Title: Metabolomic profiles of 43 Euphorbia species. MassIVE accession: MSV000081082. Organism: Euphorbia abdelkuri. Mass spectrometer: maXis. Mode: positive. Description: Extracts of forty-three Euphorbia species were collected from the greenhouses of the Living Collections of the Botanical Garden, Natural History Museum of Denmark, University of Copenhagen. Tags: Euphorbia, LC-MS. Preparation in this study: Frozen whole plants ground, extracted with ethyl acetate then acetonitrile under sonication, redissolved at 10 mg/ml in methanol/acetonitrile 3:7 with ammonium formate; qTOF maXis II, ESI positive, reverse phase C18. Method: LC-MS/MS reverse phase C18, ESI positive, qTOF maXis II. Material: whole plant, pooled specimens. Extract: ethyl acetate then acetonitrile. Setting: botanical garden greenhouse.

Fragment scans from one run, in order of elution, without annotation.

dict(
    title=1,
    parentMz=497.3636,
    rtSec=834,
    mzs=[241.142, 313.270, 419.324, 437.336, 438.339, 462.357, 463.345, 463.410, 479.350, 479.414, 480.350, 481.343, 497.361],
    intensities=[143, 51, 27, 180, 32, 36, 22, 48, 708, 38, 154, 28, 999]
)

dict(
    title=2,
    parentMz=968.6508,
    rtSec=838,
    mzs=[163.059, 229.141, 263.234, 313.271, 314.272, 331.282, 337.271, 338.274, 373.182, 467.372, 468.369, 481.384, 575.502, 593.509],
    intensities=[58, 79, 222, 999, 98, 72, 459, 53, 111, 503, 65, 60, 219, 74]
)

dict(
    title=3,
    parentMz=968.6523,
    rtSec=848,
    mzs=[163.059, 229.142, 245.224, 263.235, 287.182, 313.271, 314.275, 331.281, 337.271, 338.275, 467.371, 468.375, 575.501, 593.513],
    intensities=[51, 212, 65, 251, 70, 999, 117, 74, 415, 50, 393, 60, 195, 66]
)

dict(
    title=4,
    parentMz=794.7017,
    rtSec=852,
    mzs=[321.314, 338.339, 339.341, 425.335, 439.355, 457.365, 794.701],
    intensities=[84, 999, 132, 38, 137, 116, 36]
)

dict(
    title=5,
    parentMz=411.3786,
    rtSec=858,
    mzs=[109.100, 110.103, 127.110, 191.178, 267.265, 393.364],
    intensities=[999, 51, 139, 40, 45, 114]
)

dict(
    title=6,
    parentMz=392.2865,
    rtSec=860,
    mzs=[149.024, 150.026, 167.033, 168.036],
    intensities=[999, 138, 194, 34]
)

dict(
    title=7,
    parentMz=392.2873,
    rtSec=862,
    mzs=[149.025, 150.026, 167.034, 168.037, 279.158],
    intensities=[999, 164, 317, 50, 37]
)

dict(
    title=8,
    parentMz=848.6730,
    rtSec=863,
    mzs=[149.023, 167.033, 179.143, 193.157, 205.193, 219.210, 279.158, 391.280, 405.348, 423.359, 424.366, 441.368, 442.377, 458.396],
    intensities=[159, 109, 68, 498, 87, 82, 67, 237, 189, 999, 167, 719, 139, 287]
)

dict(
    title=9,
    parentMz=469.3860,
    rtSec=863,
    mzs=[113.131, 182.116, 210.110, 211.116, 228.122, 229.123, 235.204, 322.233, 340.245, 369.312, 435.341, 452.367, 453.335, 453.371],
    intensities=[72, 66, 999, 80, 625, 62, 62, 133, 144, 117, 113, 151, 134, 71]
)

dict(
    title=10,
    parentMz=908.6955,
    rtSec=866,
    mzs=[113.132, 149.023, 150.026, 167.032, 261.148, 279.157, 391.282, 392.284, 423.357, 483.378],
    intensities=[258, 999, 44, 413, 103, 306, 974, 144, 34, 62]
)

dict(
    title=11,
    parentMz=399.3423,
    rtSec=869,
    mzs=[85.102, 95.088, 97.102, 109.099, 123.118, 125.093, 143.107, 149.134, 205.194, 221.225, 239.235, 240.243, 267.275, 383.316],
    intensities=[62, 128, 72, 136, 81, 147, 159, 49, 69, 58, 999, 122, 72, 61]
)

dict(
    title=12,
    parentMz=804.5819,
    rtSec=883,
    mzs=[243.209, 261.220, 269.175, 313.272, 314.271, 335.253, 351.249, 467.366, 507.400, 508.402, 573.483, 589.476, 591.493, 592.498],
    intensities=[72, 244, 194, 999, 129, 291, 90, 75, 487, 74, 111, 79, 435, 130]
)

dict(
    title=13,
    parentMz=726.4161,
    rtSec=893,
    mzs=[105.032, 239.146, 253.156, 267.173, 277.153, 285.186, 295.167, 313.177, 314.177, 331.188, 355.187, 537.245, 538.236, 587.348],
    intensities=[648, 108, 92, 452, 108, 215, 447, 482, 98, 99, 116, 999, 149, 498]
)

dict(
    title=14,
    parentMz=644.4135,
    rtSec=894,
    mzs=[161.060, 169.089, 211.109, 225.121, 237.129, 239.134, 267.175, 277.157, 295.167, 296.167, 313.178, 337.179, 355.186, 449.300],
    intensities=[82, 78, 111, 120, 110, 93, 274, 165, 999, 68, 343, 91, 149, 75]
)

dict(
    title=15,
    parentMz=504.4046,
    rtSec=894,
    mzs=[95.084, 109.098, 177.164, 191.177, 205.193, 217.193, 263.198, 317.245, 427.353, 428.357, 441.367, 469.361, 487.372, 504.405],
    intensities=[67, 66, 65, 341, 92, 62, 118, 90, 999, 159, 79, 98, 78, 112]
)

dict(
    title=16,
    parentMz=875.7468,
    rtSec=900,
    mzs=[383.363, 393.348, 394.354, 411.360, 412.362, 429.370, 447.381],
    intensities=[31, 237, 37, 999, 184, 202, 135]
)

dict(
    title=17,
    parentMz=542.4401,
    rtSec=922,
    mzs=[109.101, 121.100, 131.069, 139.113, 167.106, 241.141, 242.141, 269.205, 271.225, 341.300, 342.307, 507.403, 508.405, 525.398],
    intensities=[37, 42, 43, 48, 54, 999, 88, 121, 60, 363, 52, 473, 97, 40]
)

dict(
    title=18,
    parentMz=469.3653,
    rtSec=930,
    mzs=[149.131, 189.163, 191.177, 203.141, 203.176, 205.193, 217.194, 229.157, 419.328, 429.371, 437.340, 438.340, 455.348, 469.368],
    intensities=[162, 793, 235, 180, 200, 429, 209, 417, 733, 501, 999, 214, 450, 565]
)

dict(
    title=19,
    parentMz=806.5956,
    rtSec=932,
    mzs=[229.141, 245.221, 263.235, 313.271, 314.272, 331.284, 337.273, 338.276, 353.266, 373.182, 467.369, 468.369, 481.381, 575.499],
    intensities=[66, 54, 196, 999, 102, 60, 477, 70, 59, 99, 452, 91, 54, 224]
)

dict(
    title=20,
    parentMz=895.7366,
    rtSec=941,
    mzs=[139.076, 151.073, 191.105, 193.086, 289.286, 307.295, 415.354, 416.358, 445.364, 446.366, 463.374],
    intensities=[74, 225, 42, 38, 39, 56, 999, 185, 471, 92, 34]
)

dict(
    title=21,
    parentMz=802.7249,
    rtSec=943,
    mzs=[139.075, 177.090, 289.290, 307.299, 340.355, 341.358, 417.368, 427.352, 445.362, 446.370, 463.375, 464.375],
    intensities=[105, 137, 45, 52, 634, 104, 30, 105, 800, 151, 999, 119]
)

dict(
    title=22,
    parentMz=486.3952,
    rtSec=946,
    mzs=[109.099, 189.161, 191.178, 205.194, 229.156, 233.190, 409.379, 419.325, 437.339, 438.344, 455.349, 469.364, 470.370, 486.394],
    intensities=[141, 247, 154, 152, 96, 120, 415, 226, 504, 107, 380, 999, 179, 195]
)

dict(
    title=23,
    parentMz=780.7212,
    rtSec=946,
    mzs=[340.355, 341.357, 405.351, 423.358, 424.361, 441.371, 442.373],
    intensities=[999, 144, 58, 658, 89, 263, 54]
)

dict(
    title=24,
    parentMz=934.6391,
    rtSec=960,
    mzs=[219.171, 415.171, 471.234, 527.294, 581.232, 637.297, 675.351, 693.360, 694.364, 731.413, 749.421, 750.420, 805.482, 934.627],
    intensities=[253, 391, 612, 982, 417, 560, 191, 738, 250, 213, 999, 323, 213, 679]
)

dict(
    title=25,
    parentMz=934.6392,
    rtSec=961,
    mzs=[415.172, 471.234, 527.297, 581.234, 583.359, 637.296, 675.351, 693.359, 694.360, 731.409, 749.422, 750.425, 805.482, 934.637],
    intensities=[325, 487, 845, 375, 168, 600, 159, 806, 226, 232, 999, 325, 277, 738]
)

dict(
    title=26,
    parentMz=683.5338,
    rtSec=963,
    mzs=[123.078, 135.114, 149.126, 290.127, 295.169, 308.145, 309.152, 313.182, 326.158, 364.206, 382.219, 420.270, 494.350, 495.337],
    intensities=[56, 55, 50, 56, 102, 999, 137, 68, 71, 272, 58, 94, 185, 58]
)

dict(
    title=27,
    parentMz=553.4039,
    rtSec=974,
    mzs=[81.068, 133.099, 137.131, 138.135, 149.130, 189.160, 257.224, 415.256, 417.271, 429.277, 553.397],
    intensities=[34, 31, 999, 69, 35, 38, 34, 58, 70, 120, 617]
)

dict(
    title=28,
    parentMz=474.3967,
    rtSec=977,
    mzs=[177.164, 191.177, 201.147, 203.179, 221.189, 229.157, 233.149, 313.268, 407.329, 425.334, 439.373, 443.350, 457.365, 458.363],
    intensities=[398, 122, 589, 133, 301, 466, 139, 330, 326, 520, 379, 494, 999, 183]
)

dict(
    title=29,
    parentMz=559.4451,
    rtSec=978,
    mzs=[109.104, 121.098, 123.115, 133.102, 205.195, 245.223, 257.173, 259.236, 285.208, 395.364, 401.301, 423.360, 524.432, 559.453],
    intensities=[445, 475, 760, 399, 999, 415, 712, 435, 402, 784, 418, 664, 429, 519]
)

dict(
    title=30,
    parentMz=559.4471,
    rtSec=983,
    mzs=[95.086, 109.100, 121.101, 135.115, 175.141, 191.179, 240.246, 245.221, 283.198, 284.214, 301.212, 302.223, 407.364, 425.377],
    intensities=[612, 879, 526, 678, 586, 622, 557, 646, 955, 999, 703, 926, 620, 753]
)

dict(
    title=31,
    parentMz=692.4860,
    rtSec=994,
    mzs=[109.099, 147.044, 147.120, 161.132, 191.179, 201.165, 203.179, 205.193, 325.287, 326.291, 407.366, 408.370, 441.368, 442.374],
    intensities=[43, 80, 62, 56, 126, 44, 95, 56, 298, 54, 374, 61, 999, 181]
)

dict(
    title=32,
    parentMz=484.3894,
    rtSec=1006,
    mzs=[125.130, 139.147, 201.162, 209.222, 283.235, 301.249, 319.217, 395.363, 396.369, 413.374, 414.381, 423.355, 431.337, 449.348],
    intensities=[62, 64, 75, 62, 95, 117, 93, 468, 99, 999, 146, 66, 238, 135]
)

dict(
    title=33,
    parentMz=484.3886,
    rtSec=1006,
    mzs=[125.130, 159.116, 201.163, 209.222, 283.241, 301.248, 319.220, 395.365, 396.365, 413.374, 414.378, 431.341, 449.348, 484.383],
    intensities=[66, 73, 61, 63, 66, 139, 111, 524, 99, 999, 205, 303, 193, 61]
)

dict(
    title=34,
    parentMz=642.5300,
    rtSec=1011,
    mzs=[239.235, 243.208, 261.219, 277.214, 313.272, 314.274, 335.256, 351.250, 467.370, 468.374, 507.401, 508.404, 573.483, 591.494],
    intensities=[81, 91, 326, 119, 753, 84, 416, 133, 348, 62, 999, 149, 177, 130]
)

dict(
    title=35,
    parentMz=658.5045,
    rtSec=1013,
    mzs=[135.114, 149.129, 161.131, 163.145, 177.164, 187.150, 189.157, 191.176, 203.177, 229.192, 325.283, 407.362, 441.366, 442.364],
    intensities=[129, 151, 175, 173, 123, 117, 114, 189, 347, 120, 351, 999, 762, 137]
)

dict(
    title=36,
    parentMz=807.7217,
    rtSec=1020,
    mzs=[167.104, 167.144, 199.149, 199.163, 219.209, 227.194, 269.244, 349.341, 367.354, 368.358, 405.344, 423.357, 441.369, 442.374],
    intensities=[816, 53, 58, 54, 126, 77, 61, 398, 999, 166, 245, 162, 518, 121]
)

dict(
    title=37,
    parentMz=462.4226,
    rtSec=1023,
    mzs=[83.085, 95.083, 105.032, 109.102, 111.115, 123.044, 305.317, 323.328, 324.333, 426.388, 445.364, 445.421, 446.366, 462.427],
    intensities=[47, 71, 619, 73, 53, 193, 105, 519, 83, 69, 999, 74, 223, 193]
)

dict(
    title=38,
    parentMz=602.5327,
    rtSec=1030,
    mzs=[95.086, 109.101, 237.222, 239.235, 309.242, 311.253, 313.271, 314.275, 329.267, 331.278, 481.420, 549.486, 567.491, 568.486],
    intensities=[106, 84, 70, 224, 56, 173, 999, 151, 482, 58, 61, 50, 677, 148]
)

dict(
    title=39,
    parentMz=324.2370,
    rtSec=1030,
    mzs=[88.081, 121.016, 138.989, 153.002, 155.020, 171.014, 205.104, 223.118, 223.984, 239.110, 269.702, 289.192, 307.207, 307.330],
    intensities=[159, 239, 75, 196, 237, 999, 262, 533, 54, 540, 103, 96, 657, 48]
)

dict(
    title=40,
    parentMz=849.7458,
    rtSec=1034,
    mzs=[109.100, 177.163, 189.162, 191.178, 195.172, 203.178, 217.193, 221.186, 235.203, 257.224, 407.364, 408.367, 425.375, 426.378],
    intensities=[57, 236, 128, 134, 46, 164, 172, 56, 49, 48, 550, 107, 999, 194]
)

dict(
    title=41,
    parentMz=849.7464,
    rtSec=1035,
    mzs=[163.147, 177.162, 189.162, 191.178, 195.174, 203.178, 217.193, 221.189, 231.209, 257.224, 407.364, 408.366, 425.375, 426.378],
    intensities=[36, 201, 100, 99, 57, 112, 115, 40, 36, 40, 484, 101, 999, 182]
)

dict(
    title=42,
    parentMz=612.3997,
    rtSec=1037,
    mzs=[175.073, 297.182, 298.188, 299.192, 423.357, 577.465, 595.374, 596.370, 612.397],
    intensities=[87, 999, 557, 68, 73, 47, 255, 47, 176]
)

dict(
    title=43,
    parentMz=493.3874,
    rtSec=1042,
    mzs=[101.057, 107.083, 123.116, 127.038, 155.070, 169.084, 195.063, 349.343, 352.330, 403.352, 445.371, 448.380, 475.396, 476.395],
    intensities=[153, 55, 46, 97, 269, 999, 601, 78, 62, 151, 62, 51, 89, 63]
)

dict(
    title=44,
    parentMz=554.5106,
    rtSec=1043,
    mzs=[121.102, 247.237, 252.267, 264.266, 265.270, 272.256, 282.275, 407.364, 506.489, 518.486, 519.483, 536.499, 537.496],
    intensities=[39, 33, 163, 999, 97, 104, 194, 33, 169, 511, 118, 932, 171]
)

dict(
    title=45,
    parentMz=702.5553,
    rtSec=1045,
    mzs=[95.084, 109.099, 127.113, 139.109, 149.129, 209.152, 227.125, 227.163, 229.137, 341.302, 401.254, 407.359, 495.398, 496.411],
    intensities=[86, 179, 205, 240, 88, 317, 185, 999, 165, 504, 128, 91, 424, 92]
)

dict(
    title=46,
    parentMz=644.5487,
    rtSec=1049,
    mzs=[109.100, 239.235, 245.225, 263.235, 313.273, 314.274, 337.272, 338.275, 353.267, 467.370, 468.373, 481.385, 575.500, 576.502],
    intensities=[36, 42, 62, 160, 999, 84, 601, 69, 46, 434, 65, 44, 259, 56]
)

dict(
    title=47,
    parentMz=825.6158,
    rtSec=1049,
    mzs=[306.169, 316.157, 334.161, 335.165, 352.173, 353.171, 394.179, 464.300, 465.306, 524.321, 576.429, 636.447, 825.611],
    intensities=[45, 67, 505, 67, 999, 126, 33, 373, 85, 46, 50, 84, 70]
)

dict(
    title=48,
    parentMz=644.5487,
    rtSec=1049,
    mzs=[109.100, 239.235, 245.224, 263.236, 313.273, 314.274, 337.272, 338.275, 353.265, 467.371, 468.373, 481.384, 575.501, 576.504],
    intensities=[48, 45, 67, 146, 999, 88, 597, 69, 47, 423, 63, 38, 285, 60]
)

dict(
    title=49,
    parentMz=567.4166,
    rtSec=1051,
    mzs=[95.083, 107.083, 109.100, 123.114, 125.132, 133.099, 137.131, 147.117, 271.238, 272.242, 297.184, 431.291, 443.287, 567.414],
    intensities=[39, 39, 39, 47, 58, 37, 999, 148, 231, 41, 83, 94, 82, 497]
)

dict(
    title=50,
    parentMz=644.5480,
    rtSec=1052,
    mzs=[95.085, 109.100, 239.234, 245.224, 263.235, 313.272, 314.274, 337.271, 338.275, 353.265, 467.369, 468.373, 575.500, 576.500],
    intensities=[41, 55, 62, 95, 169, 999, 100, 463, 67, 49, 457, 73, 364, 88]
)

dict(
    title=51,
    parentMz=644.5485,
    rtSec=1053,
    mzs=[95.085, 109.100, 239.235, 245.225, 263.235, 313.273, 314.274, 337.272, 338.275, 353.266, 467.370, 468.373, 575.500, 576.502],
    intensities=[37, 52, 50, 99, 192, 999, 86, 535, 60, 48, 587, 80, 382, 74]
)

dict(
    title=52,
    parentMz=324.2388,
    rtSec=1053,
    mzs=[121.015, 137.005, 153.003, 171.014, 205.110, 223.122, 239.118, 250.218, 271.205, 305.034, 307.207, 309.211],
    intensities=[433, 141, 133, 888, 409, 794, 304, 113, 68, 99, 999, 99]
)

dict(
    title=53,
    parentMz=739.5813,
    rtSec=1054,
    mzs=[290.133, 297.168, 308.145, 309.144, 326.156, 420.267, 438.279, 439.288, 550.404, 662.533],
    intensities=[40, 59, 999, 80, 255, 52, 230, 63, 116, 52]
)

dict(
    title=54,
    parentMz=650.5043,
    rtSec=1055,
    mzs=[195.099, 208.098, 263.121, 277.212, 339.288, 407.285, 519.360, 520.365, 521.371, 615.502, 631.498, 632.474, 632.511, 650.497],
    intensities=[54, 48, 117, 76, 92, 65, 999, 650, 56, 172, 76, 51, 75, 855]
)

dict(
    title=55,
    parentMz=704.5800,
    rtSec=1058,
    mzs=[109.101, 125.095, 165.124, 201.161, 209.149, 227.168, 381.308, 407.329, 425.338, 609.519, 627.526, 653.542, 654.540, 687.555],
    intensities=[324, 697, 448, 361, 334, 608, 999, 572, 562, 528, 457, 987, 363, 412]
)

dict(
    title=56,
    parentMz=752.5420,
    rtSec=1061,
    mzs=[121.062, 139.073, 163.145, 165.052, 189.161, 241.116, 259.130, 259.203, 277.142, 407.365, 425.378, 426.375, 441.364, 442.371],
    intensities=[219, 156, 51, 203, 48, 87, 202, 64, 999, 115, 233, 58, 386, 55]
)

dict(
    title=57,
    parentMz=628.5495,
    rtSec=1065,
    mzs=[95.084, 109.099, 239.233, 245.221, 263.234, 313.270, 314.273, 331.279, 337.269, 338.272, 575.496, 576.496],
    intensities=[43, 37, 41, 114, 199, 999, 114, 31, 679, 88, 361, 81]
)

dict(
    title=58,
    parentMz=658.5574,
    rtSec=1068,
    mzs=[109.099, 227.087, 245.224, 263.231, 313.272, 327.283, 328.286, 337.268, 338.275, 351.287, 407.355, 481.382, 482.387, 589.508],
    intensities=[146, 107, 81, 194, 124, 999, 113, 708, 79, 89, 168, 447, 87, 459]
)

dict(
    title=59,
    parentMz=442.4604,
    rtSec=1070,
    mzs=[95.086, 109.101, 121.101, 123.117, 177.164, 245.227, 295.300, 407.368, 407.425, 408.428, 425.379, 425.435, 426.382, 426.440],
    intensities=[67, 87, 124, 76, 66, 321, 57, 237, 999, 231, 517, 544, 126, 117]
)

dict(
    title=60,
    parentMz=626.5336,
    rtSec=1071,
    mzs=[95.087, 109.102, 141.127, 169.123, 169.159, 183.139, 251.238, 279.233, 313.274, 314.277, 353.268, 354.273, 591.500, 592.504],
    intensities=[51, 47, 55, 78, 71, 271, 130, 186, 619, 69, 566, 62, 999, 226]
)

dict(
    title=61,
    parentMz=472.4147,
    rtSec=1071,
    mzs=[109.102, 157.123, 191.180, 203.180, 205.197, 209.155, 217.196, 237.187, 245.227, 251.202, 263.201, 313.288, 455.391, 456.394],
    intensities=[60, 289, 191, 90, 223, 63, 147, 159, 60, 84, 104, 69, 999, 174]
)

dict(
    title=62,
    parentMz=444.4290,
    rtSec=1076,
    mzs=[95.084, 109.100, 135.115, 149.131, 163.146, 191.178, 205.192, 219.209, 359.364, 377.375, 378.377, 409.399, 410.400, 427.388],
    intensities=[48, 67, 43, 73, 71, 165, 94, 219, 102, 314, 58, 999, 222, 145]
)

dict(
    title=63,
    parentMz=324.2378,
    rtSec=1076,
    mzs=[71.046, 95.082, 107.014, 121.015, 137.007, 139.024, 153.004, 171.015, 186.125, 205.131, 223.115, 239.112, 289.201, 307.209],
    intensities=[55, 69, 105, 153, 379, 51, 127, 999, 65, 55, 223, 470, 250, 489]
)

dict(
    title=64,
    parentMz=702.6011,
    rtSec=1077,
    mzs=[109.102, 165.128, 201.165, 203.180, 249.187, 269.227, 403.340, 408.370, 421.348, 422.351, 439.360, 440.363, 667.570, 668.569],
    intensities=[134, 297, 133, 270, 261, 112, 231, 102, 999, 183, 638, 111, 782, 204]
)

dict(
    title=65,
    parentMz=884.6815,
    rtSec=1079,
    mzs=[95.086, 121.105, 135.117, 137.136, 147.119, 183.140, 425.352, 439.306, 451.302, 517.393, 519.406, 535.402, 563.461, 615.501],
    intensities=[476, 255, 334, 341, 291, 260, 210, 999, 305, 285, 567, 925, 441, 240]
)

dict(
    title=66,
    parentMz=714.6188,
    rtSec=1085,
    mzs=[138.092, 156.103, 261.218, 278.248, 384.385, 407.366, 441.356, 522.451, 540.464, 541.465, 662.612, 663.614, 680.623, 681.634],
    intensities=[200, 142, 118, 162, 97, 99, 82, 138, 999, 180, 563, 179, 905, 302]
)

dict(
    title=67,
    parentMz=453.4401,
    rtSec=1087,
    mzs=[97.096, 123.118, 125.135, 191.177, 413.370, 435.305, 437.362, 437.430, 453.435],
    intensities=[32, 36, 33, 30, 999, 44, 38, 422, 61]
)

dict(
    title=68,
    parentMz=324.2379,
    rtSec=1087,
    mzs=[77.007, 121.011, 137.008, 151.145, 153.002, 155.012, 171.014, 194.025, 205.160, 223.115, 239.029, 239.110, 289.209, 307.213],
    intensities=[132, 187, 439, 140, 744, 179, 999, 65, 72, 345, 110, 406, 115, 428]
)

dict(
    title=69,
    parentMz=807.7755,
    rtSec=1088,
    mzs=[109.065, 377.379, 378.381, 395.391, 396.392, 412.414, 413.380, 414.383],
    intensities=[30, 125, 59, 548, 323, 64, 999, 167]
)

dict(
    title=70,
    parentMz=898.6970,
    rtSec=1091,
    mzs=[249.185, 251.201, 265.180, 313.271, 495.400, 547.474, 548.473, 561.451, 563.469, 577.448, 591.421, 595.455, 596.459, 898.696],
    intensities=[345, 352, 779, 355, 781, 883, 250, 531, 980, 315, 407, 999, 315, 318]
)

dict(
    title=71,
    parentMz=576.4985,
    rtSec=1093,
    mzs=[95.083, 101.094, 109.100, 161.130, 177.163, 191.178, 229.194, 247.203, 331.258, 407.361, 425.372, 426.371, 441.368, 442.370],
    intensities=[69, 351, 69, 82, 79, 70, 78, 138, 287, 125, 380, 77, 999, 150]
)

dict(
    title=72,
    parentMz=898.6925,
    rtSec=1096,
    mzs=[83.087, 95.088, 247.169, 249.194, 265.183, 313.272, 495.409, 547.484, 548.498, 561.466, 563.474, 573.431, 577.462, 595.457],
    intensities=[228, 250, 261, 410, 999, 436, 637, 350, 208, 458, 803, 208, 467, 283]
)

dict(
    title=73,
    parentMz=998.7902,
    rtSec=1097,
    mzs=[81.072, 95.087, 109.103, 135.119, 147.119, 263.241, 279.237, 337.279, 519.414, 520.413, 535.407, 599.513, 615.507, 799.655],
    intensities=[217, 332, 209, 185, 194, 299, 359, 242, 999, 219, 383, 381, 470, 190]
)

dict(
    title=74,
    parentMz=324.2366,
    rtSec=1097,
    mzs=[74.952, 118.048, 137.006, 153.002, 155.017, 171.014, 172.017, 205.106, 221.103, 223.119, 224.117, 239.115, 289.195, 307.208],
    intensities=[128, 100, 149, 885, 416, 997, 235, 661, 400, 585, 110, 599, 100, 999]
)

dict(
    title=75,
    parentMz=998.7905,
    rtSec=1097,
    mzs=[81.072, 95.087, 109.103, 123.119, 135.119, 147.119, 263.241, 279.236, 337.280, 519.412, 535.409, 599.513, 615.508, 998.803],
    intensities=[343, 544, 341, 269, 222, 251, 395, 450, 288, 999, 371, 359, 417, 395]
)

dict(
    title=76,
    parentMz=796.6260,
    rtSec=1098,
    mzs=[109.103, 135.120, 239.237, 277.219, 465.357, 467.383, 489.367, 493.397, 494.405, 505.362, 547.480, 563.478, 743.603, 745.610],
    intensities=[64, 94, 44, 62, 39, 155, 280, 999, 155, 258, 195, 73, 41, 109]
)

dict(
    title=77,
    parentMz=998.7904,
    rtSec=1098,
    mzs=[81.072, 95.087, 109.103, 123.119, 135.120, 147.119, 263.241, 279.237, 337.278, 505.398, 519.411, 535.406, 599.512, 615.509],
    intensities=[319, 480, 297, 241, 258, 266, 426, 429, 257, 207, 999, 392, 363, 403]
)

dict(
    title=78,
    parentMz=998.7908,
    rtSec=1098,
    mzs=[81.071, 95.087, 263.241, 279.236, 337.277, 451.311, 505.396, 519.410, 520.415, 535.405, 599.512, 615.506, 799.656, 998.803],
    intensities=[114, 197, 170, 221, 134, 121, 137, 624, 131, 244, 249, 293, 115, 999]
)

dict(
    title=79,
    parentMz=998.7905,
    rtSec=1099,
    mzs=[81.071, 95.086, 109.102, 123.119, 147.118, 263.239, 279.233, 337.275, 505.393, 519.407, 535.403, 599.508, 615.501, 998.796],
    intensities=[344, 439, 328, 278, 257, 432, 444, 272, 243, 999, 416, 392, 416, 502]
)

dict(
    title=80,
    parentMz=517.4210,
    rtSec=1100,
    mzs=[121.028, 122.032, 163.038, 181.049, 182.050, 517.425],
    intensities=[899, 47, 117, 999, 48, 320]
)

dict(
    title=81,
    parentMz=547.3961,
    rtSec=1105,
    mzs=[113.132, 193.013, 305.138, 306.143, 323.149],
    intensities=[37, 151, 999, 106, 220]
)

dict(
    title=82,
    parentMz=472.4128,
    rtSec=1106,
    mzs=[95.088, 109.102, 157.122, 191.178, 205.195, 217.193, 237.185, 245.230, 251.201, 263.202, 395.366, 396.375, 455.394, 456.393],
    intensities=[133, 132, 210, 128, 426, 115, 155, 165, 184, 125, 877, 148, 999, 261]
)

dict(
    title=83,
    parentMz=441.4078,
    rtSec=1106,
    mzs=[95.086, 109.101, 123.117, 135.117, 149.133, 163.149, 177.164, 191.180, 203.180, 205.196, 219.212, 233.227, 423.401, 441.411],
    intensities=[194, 288, 248, 172, 354, 380, 241, 812, 152, 190, 473, 214, 500, 999]
)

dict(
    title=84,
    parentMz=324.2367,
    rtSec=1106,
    mzs=[121.014, 135.043, 137.009, 138.987, 139.025, 153.005, 155.018, 171.014, 205.105, 221.113, 223.116, 239.112, 239.884, 307.209],
    intensities=[119, 54, 327, 58, 102, 471, 249, 999, 253, 55, 576, 425, 58, 692]
)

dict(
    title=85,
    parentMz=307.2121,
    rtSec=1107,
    mzs=[117.042, 121.013, 121.164, 137.008, 153.004, 155.020, 155.092, 171.014, 189.090, 221.099, 223.068, 223.116, 239.116, 307.211],
    intensities=[88, 456, 65, 647, 523, 506, 76, 999, 90, 166, 71, 352, 158, 199]
)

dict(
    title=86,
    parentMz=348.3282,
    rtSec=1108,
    mzs=[85.097, 95.084, 107.093, 109.102, 123.081, 131.087, 139.120, 151.145, 159.116, 202.096, 239.238, 257.243, 295.154, 313.272],
    intensities=[110, 142, 93, 93, 93, 126, 180, 91, 96, 107, 101, 138, 198, 999]
)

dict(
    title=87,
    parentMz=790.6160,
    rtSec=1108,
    mzs=[81.069, 133.101, 135.116, 145.100, 147.117, 157.102, 275.272, 299.271, 317.285, 393.351, 395.368, 396.368, 411.364, 412.369],
    intensities=[46, 62, 46, 44, 48, 64, 42, 57, 143, 165, 818, 104, 999, 167]
)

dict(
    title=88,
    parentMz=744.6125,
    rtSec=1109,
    mzs=[109.101, 135.118, 147.117, 149.133, 161.133, 191.179, 203.180, 217.197, 229.197, 325.290, 407.368, 408.375, 441.375, 442.378],
    intensities=[68, 62, 61, 73, 75, 98, 175, 63, 62, 227, 440, 71, 999, 202]
)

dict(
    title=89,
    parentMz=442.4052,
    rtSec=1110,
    mzs=[109.102, 123.117, 137.133, 149.133, 163.148, 191.180, 205.159, 205.196, 219.212, 407.369, 423.400, 424.402, 425.380, 426.383],
    intensities=[139, 107, 101, 156, 175, 247, 169, 168, 386, 84, 116, 92, 999, 239]
)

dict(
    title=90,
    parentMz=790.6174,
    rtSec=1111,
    mzs=[81.070, 133.101, 145.100, 157.102, 161.133, 299.275, 317.285, 383.332, 383.365, 393.354, 395.369, 396.370, 411.364, 412.366],
    intensities=[41, 52, 50, 47, 39, 50, 185, 71, 54, 177, 722, 112, 999, 196]
)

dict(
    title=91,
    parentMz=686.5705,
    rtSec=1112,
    mzs=[135.116, 137.134, 149.135, 161.134, 163.148, 191.181, 203.180, 205.195, 217.197, 365.321, 383.332, 383.386, 383.401, 384.335],
    intensities=[38, 52, 57, 104, 82, 116, 95, 67, 42, 144, 999, 53, 44, 155]
)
